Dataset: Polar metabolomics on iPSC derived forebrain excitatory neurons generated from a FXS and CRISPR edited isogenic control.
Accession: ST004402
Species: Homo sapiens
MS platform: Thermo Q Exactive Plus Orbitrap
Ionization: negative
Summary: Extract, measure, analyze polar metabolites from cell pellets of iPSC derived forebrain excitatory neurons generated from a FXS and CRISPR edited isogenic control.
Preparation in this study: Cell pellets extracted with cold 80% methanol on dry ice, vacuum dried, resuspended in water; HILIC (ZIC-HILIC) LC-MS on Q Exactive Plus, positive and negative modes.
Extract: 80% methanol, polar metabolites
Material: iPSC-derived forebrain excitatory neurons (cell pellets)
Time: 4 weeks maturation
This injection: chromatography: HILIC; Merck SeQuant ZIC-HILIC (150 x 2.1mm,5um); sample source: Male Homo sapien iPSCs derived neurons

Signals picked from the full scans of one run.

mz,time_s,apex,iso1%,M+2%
152.883,459,1.0e5,-,-
197.957,459,1.0e5,-,-
234.930,459,4.8e4,-,-
202.828,459,4.2e4,-,-
179.859,459,3.7e4,-,-
290.906,459,3.6e4,-,-
194.886,459,3.3e4,-,-
190.892,461,1.6e5,-,-
135.944,461,1.2e5,-,-
368.077,461,6.4e4,11,-
145.061,461,5.2e4,-,-
156.912,461,4.7e4,-,-
260.787,461,3.8e4,-,-
206.072,461,3.7e4,-,-
264.781,461,3.4e4,-,-
251.945,461,3.2e4,-,-
346.891,461,1.1e5,21,-
508.813,461,3.1e4,30,28
346.879,462,6.1e4,-,-
199.953,462,4.8e4,-,-
137.939,462,4.2e4,-,-
371.868,462,3.4e4,-,-
430.836,462,3.6e4,-,-
288.877,463,8.9e4,-,-
110.925,463,7.2e4,-,-
177.859,463,6.6e4,-,-
107.037,463,6.0e4,-,-
137.046,463,5.9e4,-,-
218.104,463,5.1e4,-,-
227.069,463,4.5e4,-,-
187.073,463,4.5e4,-,-
190.062,463,4.3e4,-,-
104.024,463,4.2e4,-,-
113.034,463,4.2e4,-,-
234.100,463,3.8e4,-,-
177.041,463,3.7e4,-,-
164.082,463,3.5e4,-,-
98.035,463,3.5e4,-,-
108.901,463,3.2e4,-,-
180.859,465,1.1e5,-,-
247.061,465,5.1e4,-,-
126.030,465,4.5e4,-,-
176.858,465,4.3e4,-,-
174.860,466,5.7e4,-,-
348.888,466,5.5e4,-,-
182.861,466,3.8e4,-,-
112.998,468,1.4e5,-,-
70.945,468,4.1e4,-,-
140.975,468,3.6e4,-,-
134.883,469,2.3e5,-,-
196.064,469,1.6e5,-,-
286.880,469,1.2e5,-,-
156.029,469,4.6e4,-,-
72.942,469,4.1e4,-,-
328.062,469,3.2e4,-,-
345.080,469,3.2e4,-,-
176.056,471,1.9e5,-,-
132.945,471,1.8e5,-,-
248.054,471,1.7e5,-,-
154.946,471,1.5e5,-,-
192.889,471,1.3e5,-,-
126.902,471,7.7e4,-,-
134.942,471,6.3e4,-,-
204.825,471,6.2e4,-,-
112.984,471,5.1e4,-,-
210.842,471,4.9e4,-,-
154.880,471,3.8e4,-,-
293.891,471,3.7e4,-,-
262.784,471,5.4e4,-,-
102.018,472,2.1e5,-,-
116.034,472,1.6e5,-,-
268.801,472,1.5e5,-,-
187.097,472,1.3e5,-,-
270.798,472,1.3e5,-,-
130.929,472,1.1e5,-,-
252.942,472,1.1e5,-,-
105.018,472,1.1e5,-,-
268.902,472,1.0e5,-,-
326.065,472,7.6e4,-,-
154.027,472,7.6e4,-,-
178.858,472,6.9e4,-,-
273.974,472,5.5e4,-,-
198.809,472,5.3e4,-,-
218.068,472,4.8e4,-,-
272.795,472,4.2e4,-,-
219.088,472,4.1e4,-,-
223.108,472,3.9e4,-,-
174.040,472,3.7e4,-,-
270.899,472,3.7e4,-,-
221.067,472,3.7e4,-,-
240.100,472,3.3e4,-,-
306.077,472,3.3e4,-,-
285.910,472,3.2e4,-,-
304.016,472,3.2e4,-,-
104.034,472,3.1e4,-,-
254.116,472,3.1e4,-,-
227.951,472,1.2e5,-,-
319.007,472,1.1e5,-,-
229.948,472,9.4e4,-,-
333.985,472,3.4e4,-,-
